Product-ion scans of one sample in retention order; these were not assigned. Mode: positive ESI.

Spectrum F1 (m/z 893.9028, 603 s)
| Mass | Abundance % |
| :--- | :--- |
| 88.113 | 100 |
| 89.117 | 28 |
| 90.119 | 3 |
| 116.145 | 8 |
| 576.508 | 4 |
| 577.519 | 6 |
| 578.495 | 5 |
| 578.519 | 9 |
| 579.525 | 7 |
| 580.535 | 7 |
| 604.547 | 5 |
| 605.534 | 11 |
| 605.562 | 4 |
| 606.549 | 13 |
| 825.692 | 13 |
| 827.697 | 3 |
| 828.666 | 18 |
| 846.678 | 3 |
| 858.708 | 14 |
| 876.744 | 10 |
| 876.780 | 4 |

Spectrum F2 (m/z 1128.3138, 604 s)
| Mass | Abundance % |
| :--- | :--- |
| 207.034 | 1 |
| 221.085 | 3 |
| 266.997 | 1 |
| 281.051 | 5 |
| 295.103 | 1 |
| 341.017 | 2 |
| 355.070 | 10 |
| 369.122 | 1 |
| 415.042 | 1 |
| 429.090 | 12 |
| 503.107 | 4 |
| 577.130 | 1 |
| 651.147 | 1 |
| 1095.256 | 1 |
| 1111.287 | 2 |
| 1128.316 | 100 |

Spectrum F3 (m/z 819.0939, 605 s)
| Mass | Abundance % |
| :--- | :--- |
| 88.113 | 5 |
| 102.125 | 3 |
| 519.433 | 44 |
| 519.452 | 11 |
| 521.461 | 88 |
| 521.545 | 15 |
| 523.477 | 47 |
| 524.471 | 4 |
| 545.446 | 8 |
| 547.467 | 78 |
| 549.464 | 37 |
| 573.494 | 100 |
| 575.501 | 24 |
| 579.532 | 8 |
| 601.514 | 70 |
| 601.538 | 12 |
| 801.666 | 35 |
| 801.698 | 9 |
| 801.800 | 14 |

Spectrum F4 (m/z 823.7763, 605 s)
| Mass | Abundance % |
| :--- | :--- |
| 264.239 | 3 |
| 520.442 | 4 |
| 521.452 | 16 |
| 522.457 | 41 |
| 523.463 | 78 |
| 524.471 | 99 |
| 525.477 | 88 |
| 526.480 | 65 |
| 547.470 | 10 |
| 548.473 | 50 |
| 549.479 | 100 |
| 550.482 | 93 |
| 551.492 | 32 |
| 552.495 | 25 |
| 575.505 | 6 |
| 576.505 | 39 |
| 577.510 | 81 |
| 578.511 | 82 |
| 579.525 | 12 |
| 580.528 | 11 |
| 604.536 | 9 |
| 605.540 | 21 |
| 606.543 | 30 |
| 788.707 | 3 |
| 806.721 | 11 |

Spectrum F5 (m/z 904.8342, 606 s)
| Mass | Abundance % |
| :--- | :--- |
| 74.098 | 2 |
| 75.101 | 1 |
| 88.114 | 1 |
| 102.129 | 25 |
| 575.497 | 1 |
| 577.523 | 1 |
| 598.503 | 1 |
| 599.489 | 1 |
| 600.476 | 1 |
| 601.515 | 1 |
| 603.522 | 1 |
| 603.551 | 1 |
| 647.479 | 1 |
| 648.630 | 1 |
| 886.857 | 1 |
| 887.707 | 1 |
| 887.756 | 1 |
| 901.922 | 1 |
| 904.824 | 100 |

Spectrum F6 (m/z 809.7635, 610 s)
| Mass | Abundance % |
| :--- | :--- |
| 239.238 | 3 |
| 496.438 | 7 |
| 507.449 | 3 |
| 508.443 | 7 |
| 509.453 | 49 |
| 510.461 | 92 |
| 521.453 | 19 |
| 522.459 | 38 |
| 523.473 | 28 |
| 524.475 | 49 |
| 535.471 | 49 |
| 536.474 | 99 |
| 537.487 | 22 |
| 538.486 | 37 |
| 549.486 | 38 |
| 550.488 | 85 |
| 552.512 | 7 |
| 563.502 | 40 |
| 564.503 | 100 |
| 566.530 | 4 |
| 577.512 | 5 |
| 578.517 | 13 |
| 591.529 | 9 |
| 591.551 | 3 |
| 592.540 | 42 |
| 792.709 | 5 |
| 807.140 | 4 |

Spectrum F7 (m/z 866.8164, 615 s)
| Mass | Abundance % |
| :--- | :--- |
| 88.113 | 44 |
| 551.507 | 2 |
| 563.503 | 1 |
| 577.521 | 1 |
| 579.537 | 1 |
| 586.489 | 1 |
| 866.807 | 100 |

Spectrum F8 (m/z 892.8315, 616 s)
| Mass | Abundance % |
| :--- | :--- |
| 88.113 | 50 |
| 575.503 | 2 |
| 577.518 | 12 |
| 605.548 | 2 |
| 612.503 | 2 |
| 612.605 | 1 |
| 827.663 | 1 |
| 889.959 | 1 |
| 892.823 | 100 |

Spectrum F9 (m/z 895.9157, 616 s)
| Mass | Abundance % |
| :--- | :--- |
| 88.113 | 100 |
| 89.116 | 29 |
| 90.119 | 3 |
| 116.143 | 9 |
| 550.490 | 3 |
| 577.522 | 3 |
| 578.514 | 9 |
| 579.516 | 10 |
| 580.526 | 5 |
| 591.831 | 4 |
| 598.581 | 4 |
| 599.518 | 4 |
| 607.554 | 4 |
| 608.863 | 4 |
| 620.545 | 3 |
| 827.692 | 7 |
| 827.714 | 5 |
| 829.713 | 7 |
| 830.648 | 5 |
| 860.718 | 6 |
| 878.744 | 3 |
| 878.776 | 7 |
| 892.757 | 13 |
| 892.904 | 4 |

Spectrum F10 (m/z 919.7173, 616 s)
| Mass | Abundance % |
| :--- | :--- |
| 88.114 | 100 |
| 89.117 | 11 |
| 603.530 | 4 |
| 604.534 | 6 |
| 919.711 | 29 |

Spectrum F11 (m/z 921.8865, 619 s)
| Mass | Abundance % |
| :--- | :--- |
| 88.113 | 100 |
| 89.117 | 29 |
| 116.143 | 5 |
| 575.495 | 5 |
| 615.899 | 7 |
| 616.895 | 8 |
| 665.418 | 4 |
| 853.729 | 7 |
| 855.722 | 7 |

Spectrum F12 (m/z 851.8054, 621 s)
| Mass | Abundance % |
| :--- | :--- |
| 263.234 | 2 |
| 264.241 | 2 |
| 522.462 | 2 |
| 549.484 | 6 |
| 550.490 | 19 |
| 551.497 | 42 |
| 552.503 | 53 |
| 553.509 | 54 |
| 554.508 | 43 |
| 575.502 | 11 |
| 576.507 | 53 |
| 577.509 | 100 |
| 578.513 | 96 |
| 579.525 | 23 |
| 580.529 | 18 |
| 604.539 | 4 |
| 605.544 | 7 |
| 606.541 | 6 |
| 834.748 | 6 |
| 849.060 | 4 |

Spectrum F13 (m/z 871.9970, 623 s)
| Mass | Abundance % |
| :--- | :--- |
| 264.265 | 15 |
| 265.274 | 23 |
| 549.489 | 13 |
| 572.578 | 80 |
| 573.482 | 37 |
| 574.494 | 100 |
| 574.599 | 11 |
| 575.498 | 64 |
| 576.518 | 33 |
| 589.613 | 13 |
| 597.480 | 10 |
| 598.463 | 10 |
| 598.489 | 13 |
| 599.504 | 20 |
| 599.526 | 14 |
| 600.509 | 79 |
| 600.627 | 10 |
| 601.516 | 20 |
| 612.608 | 13 |
| 614.611 | 13 |
| 784.584 | 32 |
| 853.827 | 86 |
| 854.725 | 64 |
| 854.770 | 13 |
| 854.806 | 27 |
| 854.845 | 20 |
| 855.731 | 16 |
| 868.951 | 12 |

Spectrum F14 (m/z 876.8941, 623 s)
| Mass | Abundance % |
| :--- | :--- |
| 263.237 | 4 |
| 264.241 | 4 |
| 265.250 | 3 |
| 313.274 | 2 |
| 314.277 | 2 |
| 339.289 | 2 |
| 340.292 | 2 |
| 552.506 | 2 |
| 574.490 | 3 |
| 575.502 | 35 |
| 576.506 | 83 |
| 577.510 | 97 |
| 578.521 | 81 |
| 579.524 | 84 |
| 601.519 | 30 |
| 602.521 | 88 |
| 603.524 | 100 |
| 604.538 | 11 |
| 605.540 | 13 |
| 841.755 | 6 |
| 859.764 | 36 |
| 873.993 | 4 |

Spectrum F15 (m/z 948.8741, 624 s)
| Mass | Abundance % |
| :--- | :--- |
| 88.112 | 3 |
| 89.115 | 1 |
| 102.129 | 16 |
| 103.131 | 3 |
| 203.181 | 1 |
| 339.284 | 1 |
| 575.499 | 3 |
| 577.520 | 1 |
| 601.517 | 4 |
| 603.536 | 6 |
| 625.524 | 1 |
| 627.536 | 3 |
| 647.484 | 1 |
| 647.526 | 1 |
| 649.525 | 1 |
| 649.545 | 2 |
| 651.550 | 4 |
| 653.565 | 1 |
| 666.434 | 1 |
| 675.556 | 3 |
| 675.582 | 1 |
| 677.586 | 1 |
| 692.453 | 1 |
| 880.740 | 1 |
| 930.861 | 1 |
| 931.769 | 2 |
| 931.797 | 1 |
| 948.875 | 100 |

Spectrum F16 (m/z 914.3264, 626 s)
| Mass | Abundance % |
| :--- | :--- |
| 264.268 | 5 |
| 288.241 | 3 |
| 591.536 | 17 |
| 592.536 | 30 |
| 593.538 | 8 |
| 599.500 | 3 |
| 601.522 | 7 |
| 609.868 | 24 |
| 610.873 | 20 |
| 611.880 | 20 |
| 612.512 | 3 |
| 612.886 | 11 |
| 613.512 | 3 |
| 613.889 | 6 |
| 614.522 | 5 |
| 615.525 | 8 |
| 615.628 | 9 |
| 617.557 | 8 |
| 626.524 | 7 |
| 627.535 | 3 |
| 628.527 | 3 |
| 895.864 | 39 |
| 896.767 | 4 |
| 896.801 | 3 |
| 896.875 | 5 |
| 897.792 | 9 |
| 905.746 | 10 |
| 914.323 | 100 |

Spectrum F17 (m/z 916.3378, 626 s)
| Mass | Abundance % |
| :--- | :--- |
| 593.549 | 2 |
| 594.535 | 1 |
| 601.519 | 2 |
| 602.516 | 2 |
| 603.505 | 1 |
| 610.870 | 3 |
| 611.879 | 40 |
| 612.883 | 42 |
| 613.891 | 16 |
| 614.889 | 2 |
| 616.542 | 1 |
| 617.552 | 2 |
| 618.550 | 1 |
| 619.559 | 1 |
| 629.504 | 1 |
| 898.890 | 1 |
| 899.847 | 1 |
| 916.335 | 100 |

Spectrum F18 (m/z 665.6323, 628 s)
| Mass | Abundance % |
| :--- | :--- |
| 147.117 | 3 |
| 161.133 | 3 |
| 243.210 | 2 |
| 367.337 | 4 |
| 368.339 | 5 |
| 369.352 | 72 |
| 370.355 | 100 |
| 648.577 | 2 |

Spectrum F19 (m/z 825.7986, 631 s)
| Mass | Abundance % |
| :--- | :--- |
| 523.472 | 27 |
| 524.475 | 64 |
| 551.504 | 47 |
| 552.506 | 100 |
| 579.534 | 6 |
| 580.538 | 15 |
| 607.565 | 13 |
| 608.568 | 35 |

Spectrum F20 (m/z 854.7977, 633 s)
| Mass | Abundance % |
| :--- | :--- |
| 314.268 | 1 |
| 549.473 | 1 |
| 551.503 | 6 |
| 552.492 | 2 |
| 552.511 | 7 |
| 553.512 | 12 |
| 554.512 | 11 |
| 555.481 | 1 |
| 555.517 | 8 |
| 577.526 | 8 |
| 578.529 | 6 |
| 579.524 | 18 |
| 580.530 | 26 |
| 581.534 | 16 |
| 582.570 | 1 |
| 609.572 | 5 |
| 794.711 | 1 |
| 819.697 | 1 |
| 837.776 | 2 |
| 854.795 | 100 |

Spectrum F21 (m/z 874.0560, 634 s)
| Mass | Abundance % |
| :--- | :--- |
| 264.272 | 4 |
| 265.270 | 15 |
| 552.503 | 15 |
| 573.492 | 24 |
| 574.483 | 33 |
| 574.509 | 14 |
| 574.605 | 29 |
| 575.501 | 95 |
| 576.487 | 6 |
| 576.514 | 87 |
| 576.599 | 39 |
| 576.638 | 6 |
| 577.507 | 15 |
| 577.525 | 29 |
| 578.520 | 17 |
| 599.501 | 11 |
| 600.502 | 29 |
| 600.520 | 40 |
| 601.525 | 27 |
| 602.498 | 18 |
| 602.540 | 3 |
| 616.622 | 12 |
| 786.592 | 7 |
| 838.726 | 7 |
| 856.751 | 29 |
| 856.785 | 11 |
| 856.818 | 22 |
| 856.861 | 100 |

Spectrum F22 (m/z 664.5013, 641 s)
| Mass | Abundance % |
| :--- | :--- |
| 147.116 | 5 |
| 203.175 | 2 |
| 243.214 | 3 |
| 257.219 | 4 |
| 287.275 | 3 |
| 367.343 | 2 |
| 369.353 | 100 |
| 377.257 | 3 |
| 496.270 | 7 |
| 552.346 | 6 |
| 563.402 | 7 |
| 608.389 | 11 |
| 629.528 | 5 |
| 629.551 | 11 |
| 647.424 | 4 |
| 647.514 | 4 |
| 647.548 | 4 |
| 647.575 | 2 |
| 647.678 | 3 |

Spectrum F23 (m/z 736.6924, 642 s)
| Mass | Abundance % |
| :--- | :--- |
| 74.098 | 2 |
| 88.078 | 3 |
| 88.113 | 83 |
| 116.144 | 2 |
| 179.001 | 5 |
| 368.178 | 2 |
| 369.354 | 12 |
| 370.350 | 4 |
| 431.286 | 15 |
| 449.295 | 2 |
| 683.554 | 3 |
| 683.579 | 5 |
| 687.692 | 3 |
| 701.537 | 3 |
| 701.573 | 28 |
| 701.737 | 3 |
| 719.562 | 4 |
| 719.598 | 6 |
| 719.736 | 7 |
| 736.687 | 100 |

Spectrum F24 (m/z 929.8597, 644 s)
| Mass | Abundance % |
| :--- | :--- |
| 203.179 | 6 |
| 269.227 | 6 |
| 270.230 | 3 |
| 271.241 | 3 |
| 287.235 | 12 |
| 288.241 | 6 |
| 289.253 | 5 |
| 341.305 | 14 |
| 342.308 | 8 |
| 601.520 | 4 |
| 602.520 | 8 |
| 604.539 | 5 |
| 605.548 | 28 |
| 606.551 | 53 |
| 607.564 | 52 |
| 608.569 | 100 |
| 627.533 | 35 |
| 628.536 | 76 |
| 629.549 | 12 |
| 630.552 | 26 |
| 631.564 | 4 |
| 632.567 | 9 |
| 656.570 | 6 |
| 894.797 | 3 |
| 912.808 | 40 |

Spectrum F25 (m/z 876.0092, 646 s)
| Mass | Abundance % |
| :--- | :--- |
| 245.220 | 3 |
| 575.502 | 42 |
| 576.504 | 92 |
| 577.515 | 40 |
| 578.518 | 83 |
| 590.527 | 2 |
| 601.517 | 43 |
| 602.522 | 100 |
| 603.526 | 6 |
| 604.545 | 12 |
| 840.763 | 5 |
| 858.756 | 18 |
| 858.863 | 8 |

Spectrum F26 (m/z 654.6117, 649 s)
| Mass | Abundance % |
| :--- | :--- |
| 135.117 | 2 |
| 147.117 | 3 |
| 161.134 | 3 |
| 175.149 | 3 |
| 203.180 | 2 |
| 205.195 | 2 |
| 215.183 | 2 |
| 233.232 | 2 |
| 243.209 | 2 |
| 257.226 | 3 |
| 287.271 | 2 |
| 325.218 | 3 |
| 367.337 | 13 |
| 369.351 | 100 |
| 381.356 | 3 |
| 654.609 | 24 |

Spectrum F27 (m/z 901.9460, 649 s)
| Mass | Abundance % |
| :--- | :--- |
| 252.267 | 2 |
| 339.286 | 2 |
| 576.506 | 3 |
| 577.520 | 13 |
| 578.524 | 7 |
| 579.533 | 7 |
| 580.533 | 5 |
| 599.514 | 4 |
| 600.505 | 8 |
| 601.517 | 44 |
| 602.516 | 100 |
| 602.623 | 24 |
| 603.531 | 28 |
| 604.537 | 53 |
| 605.540 | 9 |
| 606.575 | 2 |
| 619.567 | 3 |
| 627.521 | 5 |
| 628.546 | 11 |
| 631.560 | 2 |
| 786.591 | 3 |
| 866.771 | 5 |
| 884.777 | 23 |
| 884.827 | 3 |
| 884.870 | 9 |

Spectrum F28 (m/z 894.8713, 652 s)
| Mass | Abundance % |
| :--- | :--- |
| 565.514 | 4 |
| 577.514 | 4 |
| 578.524 | 10 |
| 579.527 | 15 |
| 580.537 | 7 |
| 581.540 | 5 |
| 591.532 | 22 |
| 592.537 | 72 |
| 593.540 | 100 |
| 594.552 | 65 |
| 595.556 | 74 |
| 605.549 | 18 |
| 606.552 | 59 |
| 607.556 | 77 |
| 608.568 | 5 |
| 609.567 | 6 |
| 619.564 | 4 |
| 620.565 | 18 |
| 621.574 | 26 |
| 877.806 | 4 |

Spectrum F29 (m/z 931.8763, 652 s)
| Mass | Abundance % |
| :--- | :--- |
| 289.252 | 4 |
| 574.487 | 4 |
| 575.502 | 7 |
| 576.504 | 13 |
| 578.518 | 4 |
| 601.515 | 15 |
| 602.521 | 28 |
| 603.532 | 23 |
| 604.535 | 42 |
| 605.545 | 13 |
| 606.551 | 21 |
| 607.563 | 23 |
| 608.566 | 40 |
| 629.548 | 44 |
| 630.551 | 100 |
| 631.564 | 40 |
| 632.567 | 98 |
| 633.580 | 18 |
| 634.584 | 42 |
| 657.579 | 9 |
| 658.585 | 18 |
| 660.601 | 7 |
| 896.815 | 6 |
| 913.909 | 10 |
| 914.823 | 29 |
| 928.871 | 6 |

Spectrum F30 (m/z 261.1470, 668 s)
| Mass | Abundance % |
| :--- | :--- |
| 88.111 | 12 |
| 98.976 | 100 |
| 99.978 | 27 |
| 139.999 | 44 |
| 159.033 | 5 |
| 160.036 | 34 |
| 201.065 | 58 |
| 201.115 | 12 |
| 242.971 | 32 |
| 242.984 | 19 |

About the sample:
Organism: Homo sapiens
Sample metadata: method: reversed-phase LC-MS, positive mode, QTOF; material: plasma; treatment: peak exercise; clinical group: scleroderma, low risk of PAH
Project: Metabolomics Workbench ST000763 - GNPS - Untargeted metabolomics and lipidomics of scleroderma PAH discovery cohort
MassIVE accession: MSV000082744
